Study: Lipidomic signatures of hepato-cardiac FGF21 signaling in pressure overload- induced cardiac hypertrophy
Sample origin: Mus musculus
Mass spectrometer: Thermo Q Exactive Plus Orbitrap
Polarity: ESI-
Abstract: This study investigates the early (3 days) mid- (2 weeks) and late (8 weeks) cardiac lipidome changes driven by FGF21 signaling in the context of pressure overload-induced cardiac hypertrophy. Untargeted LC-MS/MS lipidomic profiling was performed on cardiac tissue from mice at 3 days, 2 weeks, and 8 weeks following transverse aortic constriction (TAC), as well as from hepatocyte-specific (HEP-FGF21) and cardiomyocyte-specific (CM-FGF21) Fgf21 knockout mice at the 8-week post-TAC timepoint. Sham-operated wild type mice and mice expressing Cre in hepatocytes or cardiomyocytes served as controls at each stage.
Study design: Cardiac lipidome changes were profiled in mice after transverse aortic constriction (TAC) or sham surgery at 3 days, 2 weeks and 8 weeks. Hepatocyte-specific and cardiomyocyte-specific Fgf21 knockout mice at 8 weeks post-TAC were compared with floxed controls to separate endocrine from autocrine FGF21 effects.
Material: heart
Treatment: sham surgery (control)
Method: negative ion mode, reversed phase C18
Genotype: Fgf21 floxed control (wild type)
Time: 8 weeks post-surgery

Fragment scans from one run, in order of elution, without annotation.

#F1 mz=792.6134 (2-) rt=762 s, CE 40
- 255.2331/100
- 283.2641/4
- 494.3654/6
- 732.5929/85

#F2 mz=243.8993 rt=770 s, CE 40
- 61.9868/100
- 99.9243/5
- 159.8929/24
- 197.9058/22
- 200.8506/7
- 243.8997/20

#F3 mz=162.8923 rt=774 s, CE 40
- 91.0174/1
- 92.9943/6
- 116.9196/3
- 118.9915/2
- 119.0492/1
- 142.9917/3
- 145.8896/7
- 162.8926/100

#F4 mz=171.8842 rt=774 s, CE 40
- 58.0283/23
- 61.9868/80
- 112.0755/12
- 125.8912/100
- 128.1068/16
- 130.0862/52
- 154.0863/13
- 171.8836/7

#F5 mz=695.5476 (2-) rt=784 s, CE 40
- 101.0590/12
- 115.9197/26
- 145.0500/58
- 149.6147/11
- 164.9528/12
- 201.0761/20
- 217.2186/13
- 255.2333/96
- 437.0639/14
- 445.7672/13
- 457.3195/100
- 695.5492/43
- 729.5728/13
- 785.2915/15

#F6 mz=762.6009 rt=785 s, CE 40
- 61.9868/100
- 255.2333/7

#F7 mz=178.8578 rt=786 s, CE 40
- 90.9966/5
- 92.9944/8
- 111.0036/2
- 116.9196/4
- 130.9918/6
- 134.9868/5
- 158.9875/2
- 159.0048/2
- 161.8847/36
- 162.8922/13
- 178.8577/100

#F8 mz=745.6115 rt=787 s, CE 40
- 53.2344/36
- 61.9869/62
- 96.5035/56
- 146.6549/39
- 386.5816/39
- 699.6037/100

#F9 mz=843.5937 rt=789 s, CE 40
- 78.9576/27
- 115.9194/100
- 158.9745/21
- 168.0420/6
- 783.6397/18

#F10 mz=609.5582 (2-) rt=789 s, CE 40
- 87.3287/25
- 91.0233/31
- 160.4828/27
- 209.0052/29
- 214.8245/28
- 256.5751/31
- 277.9545/27
- 297.2923/32
- 467.9229/30
- 563.5514/100
- 803.5137/32

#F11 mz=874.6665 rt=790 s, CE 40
- 61.9868/100
- 78.9575/9
- 797.6559/8

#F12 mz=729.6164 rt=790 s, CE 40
- 78.9576/24
- 100.9323/6
- 121.1277/5
- 226.7508/7
- 281.2487/100
- 282.2515/78
- 385.0635/6
- 636.9758/6
- 683.6097/9

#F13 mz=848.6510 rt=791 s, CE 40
- 61.9868/100
- 78.9575/22
- 168.0414/5
- 771.6374/6
- 798.6587/7

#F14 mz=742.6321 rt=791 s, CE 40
- 61.9869/100

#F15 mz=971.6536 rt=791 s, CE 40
- 115.9194/100
- 158.9746/32

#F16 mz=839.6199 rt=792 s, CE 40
- 115.9194/100
- 158.9746/23

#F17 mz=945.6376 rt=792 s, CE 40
- 115.9194/100
- 158.9746/37

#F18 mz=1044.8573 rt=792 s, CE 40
- 257.8809/79
- 408.6534/98
- 552.7796/82
- 577.2668/89
- 700.7925/93
- 814.3474/100
- 968.3290/95
- 1012.9438/100

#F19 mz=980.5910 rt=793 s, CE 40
- 70.1024/8
- 78.9576/56
- 89.9247/10
- 90.9223/38
- 90.9320/100
- 91.9299/71
- 93.9455/28
- 105.9194/11
- 107.9248/16
- 108.9323/8
- 109.9404/22
- 141.0537/8
- 146.9221/23
- 147.9195/16
- 149.9359/82
- 192.9285/22
- 193.9260/54
- 382.9463/8
- 590.3290/14
- 846.6381/10
- 874.5681/17

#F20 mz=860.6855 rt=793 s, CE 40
- 78.9576/39
- 115.9194/100
- 116.9196/23
- 158.9746/27
- 159.9755/8
- 168.0428/7
- 255.2332/12
- 283.2642/19
- 309.2805/54
- 337.3123/7
- 800.6322/35

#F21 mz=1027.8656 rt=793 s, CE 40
- 72.0189/53
- 142.8955/50
- 233.8743/49
- 251.0363/47
- 299.2569/60
- 325.1832/59
- 326.1909/61
- 462.7818/63
- 699.6046/95
- 721.7730/80
- 981.8527/100

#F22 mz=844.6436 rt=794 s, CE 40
- 78.9575/23
- 115.9195/100
- 116.9199/21
- 158.9747/23
- 159.9756/4
- 279.2332/61
- 522.3956/4
- 784.6273/39

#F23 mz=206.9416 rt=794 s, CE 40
- 75.0015/4
- 79.9558/4
- 92.9944/11
- 116.9943/13
- 118.9920/8
- 143.0492/7
- 160.8850/15
- 162.9824/8
- 164.8946/100
- 166.9918/13
- 171.8812/4
- 174.8602/85
- 186.9980/13
- 206.9431/13

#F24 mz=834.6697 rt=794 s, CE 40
- 78.9575/100
- 80.9619/10
- 168.0423/19
- 255.2334/12
- 283.2642/88
- 311.2958/9
- 773.6446/6
- 774.6403/63

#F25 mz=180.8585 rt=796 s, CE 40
- 68.9942/2
- 79.9558/3
- 92.9927/2
- 94.9928/1
- 104.9943/1
- 109.0644/1
- 130.9905/1
- 132.9894/1
- 136.9830/2
- 140.9955/1
- 160.9848/1
- 161.0005/2
- 163.8869/4
- 164.8946/2
- 180.8584/100

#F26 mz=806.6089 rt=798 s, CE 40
- 78.9575/39
- 88.0931/6
- 154.8459/6
- 178.9245/7
- 283.2644/7
- 303.2333/16
- 304.6727/6
- 317.0291/6
- 329.2489/100
- 494.3644/14
- 529.7805/7
- 685.6188/7
- 736.9398/7
- 806.6082/45

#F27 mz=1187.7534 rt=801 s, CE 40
- 96.9681/7
- 152.9948/100
- 279.2326/42
- 281.2477/17
- 415.2262/11
- 433.2364/36
- 435.2543/7
- 697.4818/21
- 771.5143/4
- 1187.7535/47

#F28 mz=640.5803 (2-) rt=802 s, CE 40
- 255.4930/4
- 294.2906/7
- 336.3288/10
- 337.3308/17
- 338.3367/12
- 592.5701/4
- 594.5751/100

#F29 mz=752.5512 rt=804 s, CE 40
- 115.9191/100
- 140.1181/18
- 150.0743/13
- 158.9746/37
- 161.0815/14
- 589.8490/16

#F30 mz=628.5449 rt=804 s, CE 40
- 54.3680/66
- 62.9885/58
- 69.5680/79
- 69.5711/100
- 72.7337/60
- 97.2160/67
- 144.1867/65
- 186.9226/73
- 362.4621/61

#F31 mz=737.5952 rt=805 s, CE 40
- 57.0329/5
- 97.0645/15
- 123.0804/8
- 125.0959/100
- 187.0969/15
- 243.1251/5
- 255.2331/45
- 261.1351/6
- 499.3646/27

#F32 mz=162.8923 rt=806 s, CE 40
- 68.9941/2
- 77.0784/1
- 79.9561/1
- 86.9850/1
- 91.0177/1
- 92.9943/12
- 94.9921/1
- 114.9989/1
- 116.9194/4
- 118.9913/3
- 121.0395/1
- 135.0442/1
- 142.9916/6
- 145.8898/6
- 162.8926/100

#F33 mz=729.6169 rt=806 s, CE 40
- 61.9868/100
- 100.1272/51
- 241.9538/53
- 443.8485/58
- 522.2878/52

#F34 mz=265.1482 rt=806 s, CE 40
- 96.9587/100
- 176.9953/4
- 178.9916/5
- 204.9909/4
- 216.9890/9
- 224.9971/5
- 244.9847/8
- 265.1479/75

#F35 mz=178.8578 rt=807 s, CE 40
- 68.9946/1
- 90.9967/5
- 92.9942/8
- 111.0038/2
- 116.9197/2
- 130.9916/4
- 134.9869/5
- 151.0762/1
- 158.9865/2
- 159.0050/2
- 161.8846/31
- 162.8926/16
- 178.8578/100

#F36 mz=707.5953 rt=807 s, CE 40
- 61.9868/100

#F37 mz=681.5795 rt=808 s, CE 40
- 61.9868/100

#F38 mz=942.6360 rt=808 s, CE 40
- 115.9195/100
- 147.0127/14
- 158.9747/32
- 159.0560/16
- 180.7783/16

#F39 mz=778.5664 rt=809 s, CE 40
- 115.9194/100
- 158.9744/26
- 303.2347/6
- 308.9057/4
- 456.2158/4
- 514.8995/5
- 576.2205/5

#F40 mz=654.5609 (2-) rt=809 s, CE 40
- 157.4135/91
- 335.9823/89
- 662.7490/100
- 697.8996/94

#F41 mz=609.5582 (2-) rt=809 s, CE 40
- 87.2845/86
- 108.2126/80
- 129.5383/87
- 270.5183/85
- 341.4149/87
- 397.6791/96
- 476.8243/89
- 563.5568/98
- 755.4306/96
- 1142.2139/100

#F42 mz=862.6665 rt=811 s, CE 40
- 61.9868/100
- 78.9575/10
- 785.6555/8

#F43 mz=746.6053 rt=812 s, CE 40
- 61.9868/100

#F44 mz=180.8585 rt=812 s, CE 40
- 68.9942/3
- 79.9559/5
- 92.0482/1
- 92.9922/6
- 104.9944/1
- 115.9202/1
- 132.9896/3
- 136.9823/4
- 139.0758/1
- 140.9946/2
- 160.9850/2
- 161.0016/3
- 163.8864/8
- 164.8949/7
- 180.8584/100

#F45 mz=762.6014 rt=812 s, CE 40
- 61.9868/100

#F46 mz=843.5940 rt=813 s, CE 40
- 115.9194/100
- 158.9745/26

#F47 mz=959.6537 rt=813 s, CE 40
- 115.9194/100
- 158.9745/28

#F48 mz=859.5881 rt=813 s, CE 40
- 78.9576/25
- 115.9194/100
- 158.9747/24
- 168.0420/4
- 799.6686/13

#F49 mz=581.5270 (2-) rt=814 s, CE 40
- 124.9143/53
- 158.3281/52
- 535.5197/100
- 615.8839/55
- 640.7742/54

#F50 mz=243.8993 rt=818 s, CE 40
- 61.9868/100
- 159.8929/5
- 197.9058/21
- 243.8998/19

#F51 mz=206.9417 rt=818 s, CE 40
- 75.0018/4
- 92.9943/6
- 116.9948/8
- 118.9917/12
- 143.0490/4
- 160.8853/28
- 161.8848/4
- 162.9820/11
- 164.8946/100
- 166.9916/7
- 171.8814/4
- 174.8601/75
- 186.9986/9
- 206.9420/13

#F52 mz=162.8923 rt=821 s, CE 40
- 66.9974/1
- 68.9943/1
- 91.0174/1
- 92.9943/10
- 94.9924/1
- 114.9989/1
- 116.9193/3
- 118.9911/2
- 121.0392/1
- 142.9916/4
- 145.8895/6
- 162.8926/100

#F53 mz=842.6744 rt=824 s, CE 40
- 59.0123/72
- 71.0122/53
- 85.0282/9
- 89.0229/55
- 101.0231/37
- 113.0232/22
- 119.0335/16
- 161.0446/12
- 167.7922/10
- 179.0549/10
- 320.7440/10
- 337.1893/10
- 375.1223/10
- 378.3734/19
- 439.3331/9
- 604.6105/12
- 634.6154/72
- 677.1505/14
- 796.6710/100

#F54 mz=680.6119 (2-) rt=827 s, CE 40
- 146.6832/5
- 153.5092/5
- 339.2965/6
- 378.3760/7
- 379.3783/14
- 380.3821/8
- 634.6081/100
- 680.6204/14
- 868.1108/6
- 1079.8022/6
- 1090.2366/6
- 1173.2694/7
- 1356.5964/6

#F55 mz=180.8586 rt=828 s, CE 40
- 68.9942/3
- 79.9559/5
- 92.9924/5
- 104.9945/1
- 108.9890/1
- 115.9192/1
- 132.9894/2
- 136.9826/8
- 140.9940/1
- 153.8884/1
- 160.9845/2
- 161.0010/2
- 163.8869/11
- 164.8628/1
- 164.8948/5
- 180.8584/100

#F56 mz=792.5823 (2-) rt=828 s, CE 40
- 115.9194/100
- 138.6610/6
- 158.9742/31
- 185.8722/7
- 255.2329/15
- 409.0030/8
- 415.7360/8
- 560.0744/8
- 633.0178/8
- 1249.2999/9

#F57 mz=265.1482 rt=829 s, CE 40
- 96.9587/100
- 128.9945/5
- 216.9895/9
- 224.9975/5
- 244.9848/6
- 265.1483/70

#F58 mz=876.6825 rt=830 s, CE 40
- 61.9868/100
- 78.9575/7
- 799.6744/6

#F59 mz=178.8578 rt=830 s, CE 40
- 68.9942/1
- 90.9967/3
- 92.9944/5
- 111.0038/1
- 116.9196/2
- 130.9919/3
- 131.0090/1
- 134.9867/4
- 138.9982/1
- 158.9881/1
- 159.0051/2
- 161.8847/22
- 162.8925/10
- 178.8577/100

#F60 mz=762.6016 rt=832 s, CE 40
- 61.9869/100

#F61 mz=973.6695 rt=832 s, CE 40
- 115.9194/100
- 158.9747/33

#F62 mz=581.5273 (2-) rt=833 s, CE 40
- 120.2003/64
- 120.2165/63
- 124.1854/73
- 213.7385/66
- 513.8650/74
- 535.5182/100
- 537.7816/74
- 778.9756/73
- 1074.0353/88

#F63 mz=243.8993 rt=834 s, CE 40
- 61.9869/100
- 159.8930/5
- 197.9059/21
- 243.8999/20
